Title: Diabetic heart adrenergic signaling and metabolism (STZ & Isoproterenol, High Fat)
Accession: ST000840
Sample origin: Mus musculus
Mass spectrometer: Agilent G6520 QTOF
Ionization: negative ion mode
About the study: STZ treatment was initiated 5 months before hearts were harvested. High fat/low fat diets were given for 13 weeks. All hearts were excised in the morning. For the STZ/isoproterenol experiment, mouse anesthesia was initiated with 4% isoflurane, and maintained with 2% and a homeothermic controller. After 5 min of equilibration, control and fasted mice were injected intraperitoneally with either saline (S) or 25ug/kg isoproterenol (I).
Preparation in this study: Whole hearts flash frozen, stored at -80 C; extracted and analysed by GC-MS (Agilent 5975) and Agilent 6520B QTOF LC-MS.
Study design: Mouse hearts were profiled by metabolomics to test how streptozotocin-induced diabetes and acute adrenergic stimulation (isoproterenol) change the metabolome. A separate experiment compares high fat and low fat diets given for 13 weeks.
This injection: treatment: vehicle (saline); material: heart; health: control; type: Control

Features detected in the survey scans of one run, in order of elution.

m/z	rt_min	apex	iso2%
538.179	6.01	1.6e3	-
760.479	6.03	2.9e3	-
616.459	6.03	8.4e2	-
893.573	6.05	2.8e3	-
806.532	6.05	1.1e3	-
870.552	6.06	8.3e2	-
881.500	6.08	3.7e3	-
750.508	6.08	3.2e3	-
101.022	6.10	2.4e3	-
752.443	6.10	1.3e3	-
763.548	6.10	9.3e2	-
147.081	6.11	2.3e3	-
187.128	6.13	3.6e3	-
222.090	6.13	1.8e3	-
805.520	6.15	1.5e3	-
262.123	6.15	1.4e3	-
894.575	6.15	1.3e3	-
227.195	6.15	1.3e3	-
249.138	6.20	1.9e3	-
160.094	6.20	1.8e3	-
777.507	6.20	1.2e3	-
751.461	6.23	1.2e3	-
158.979	6.25	9.2e2	-
311.216	6.26	2.6e3	-
680.604	6.26	1.2e3	-
116.959	6.26	8.4e2	-
249.142	6.30	1.5e3	-
57.034	6.30	9.5e2	-
769.517	6.30	9.0e2	-
197.074	6.30	7.9e2	-
721.477	6.31	2.6e3	-
155.103	6.31	2.3e3	-
407.148	6.33	1.2e3	-
805.503	6.33	1.0e3	-
221.066	6.36	1.5e3	-
777.528	6.36	1.1e3	-
859.516	6.38	1.1e3	-
221.115	6.38	9.8e2	-
869.562	6.40	3.2e3	-
882.530	6.40	1.5e3	-
309.268	6.40	1.2e3	-
781.536	6.40	1.1e3	-
359.111	6.41	1.0e3	-
381.090	6.41	8.6e2	-
825.522	6.43	2.9e3	-
110.974	6.43	1.7e3	-
682.577	6.43	1.1e3	-
343.116	6.44	2.5e3	-
159.098	6.44	1.2e3	-
991.934	6.44	9.1e2	-
381.366	6.44	8.4e2	-
772.505	6.46	8.9e2	-
108.899	6.46	7.9e2	-
143.104	6.48	3.5e3	-
695.449	6.48	1.0e3	-
249.140	6.49	1.4e3	-
753.450	6.49	8.6e2	-
116.963	6.49	8.3e2	-
94.923	6.49	8.1e2	-
173.087	6.51	2.5e3	-
247.039	6.51	8.7e2	-
874.553	6.51	8.7e2	-
777.528	6.53	1.2e3	-
695.458	6.53	9.6e2	-
1121.998	6.53	8.5e2	-
870.563	6.54	1.5e3	-
120.035	6.54	1.1e3	-
289.054	6.54	9.4e2	-
465.146	6.56	1.1e3	-
309.215	6.58	1.6e3	-
806.527	6.58	8.7e2	-
407.151	6.58	8.6e2	-
243.041	6.59	2.0e3	-
378.081	6.63	2.2e3	-
157.118	6.63	1.3e3	-
757.535	6.63	1.0e3	-
780.534	6.64	1.8e3	-
146.020	6.64	9.5e2	-
762.510	6.64	9.5e2	-
753.458	6.64	8.6e2	-
874.565	6.66	1.1e3	-
695.448	6.66	1.0e3	-
813.528	6.66	8.6e2	-
826.530	6.68	3.6e3	-
407.146	6.69	1.2e3	-
806.539	6.69	9.5e2	-
247.036	6.73	1.1e3	-
208.065	6.74	1.0e3	-
173.092	6.76	2.0e3	-
770.505	6.76	8.1e2	-
479.165	6.83	1.1e3	-
137.021	6.84	2.0e3	-
812.516	6.84	1.5e3	-
877.571	6.86	9.9e2	-
693.430	6.86	8.0e2	-
211.074	6.88	2.1e3	-
865.565	6.88	1.3e3	-
465.153	6.88	1.1e3	-
846.574	6.89	1.8e3	-
277.210	6.89	8.8e2	-
827.533	6.91	2.0e3	-
876.547	6.91	9.2e2	-
699.470	6.91	7.8e2	-
874.577	6.93	1.0e3	-
284.259	6.94	1.3e3	-
309.267	6.94	8.8e2	-
643.274	6.94	8.5e2	-
171.098	6.98	2.2e3	-
822.551	6.98	1.3e3	-
241.212	6.98	8.9e2	-
292.066	6.99	1.3e3	-
887.600	6.99	1.3e3	-
723.482	6.99	1.2e3	-
813.518	6.99	8.0e2	-
666.589	7.01	7.9e2	-
242.073	7.03	2.0e3	-
171.130	7.03	9.6e2	-
727.510	7.03	9.1e2	-
173.088	7.04	2.2e3	-
671.453	7.04	1.9e3	-
171.002	7.04	1.1e3	-
146.023	7.04	1.1e3	-
329.243	7.04	9.4e2	-
208.052	7.04	9.1e2	-
731.475	7.04	8.4e2	-
406.149	7.06	3.0e3	-
828.536	7.06	1.6e3	-
286.092	7.06	7.8e2	-
421.214	7.08	1.5e3	-
888.602	7.08	1.0e3	-
316.109	7.08	9.7e2	-
806.542	7.08	8.1e2	-
855.516	7.09	9.8e2	-
806.530	7.09	8.3e2	-
181.065	7.11	2.4e3	-
878.569	7.11	2.3e3	-
391.278	7.11	9.9e2	-
845.556	7.12	3.6e3	-
852.552	7.12	3.0e3	-
698.471	7.12	2.8e3	-
881.534	7.12	9.3e2	-
756.534	7.14	3.0e3	-
277.210	7.14	1.3e3	-
821.537	7.16	2.1e3	-
202.044	7.16	1.4e3	-
865.557	7.16	1.1e3	-
672.458	7.16	9.1e2	-
789.518	7.17	2.0e3	-
880.544	7.17	1.5e3	-
163.036	7.17	8.4e2	-
795.516	7.19	3.4e3	-
853.552	7.19	1.5e3	-
693.432	7.19	1.1e3	-
937.610	7.21	8.3e2	-
683.579	7.22	1.1e3	-
782.544	7.22	1.0e3	-
253.208	7.22	1.0e3	-
129.088	7.22	8.3e2	-
769.529	7.24	1.2e3	-
157.119	7.24	9.0e2	-
723.484	7.26	1.4e3	-
697.467	7.27	3.9e3	-
771.500	7.27	3.5e3	-
854.525	7.27	2.3e3	47
744.514	7.29	9.8e2	-
145.083	7.31	3.7e3	-
730.468	7.31	1.2e3	-
782.547	7.31	1.2e3	-
238.019	7.32	1.5e3	-
796.519	7.32	1.4e3	-
208.062	7.32	1.3e3	-
164.067	7.32	8.3e2	-
723.478	7.34	1.6e3	-
329.242	7.34	1.3e3	-
224.086	7.34	1.2e3	-
804.538	7.34	8.5e2	-
853.553	7.36	1.3e3	-
177.037	7.36	8.0e2	-
834.503	7.37	3.9e3	-
861.521	7.37	1.5e3	-
645.289	7.37	1.4e3	-
644.278	7.37	9.3e2	-
829.534	7.37	7.9e2	-
465.150	7.39	1.1e3	-
247.040	7.39	9.0e2	-
643.275	7.44	2.4e3	-
442.125	7.44	1.1e3	-
284.261	7.44	1.1e3	-
359.108	7.44	1.0e3	-
778.551	7.44	9.1e2	-
331.258	7.46	1.0e3	-
814.523	7.47	1.2e3	-
726.490	7.47	1.1e3	-
825.546	7.47	1.1e3	-
711.924	7.47	9.0e2	-
139.981	7.49	1.4e3	-
359.110	7.49	1.1e3	-
806.535	7.49	9.8e2	-
289.053	7.49	7.8e2	-
835.505	7.51	1.4e3	-
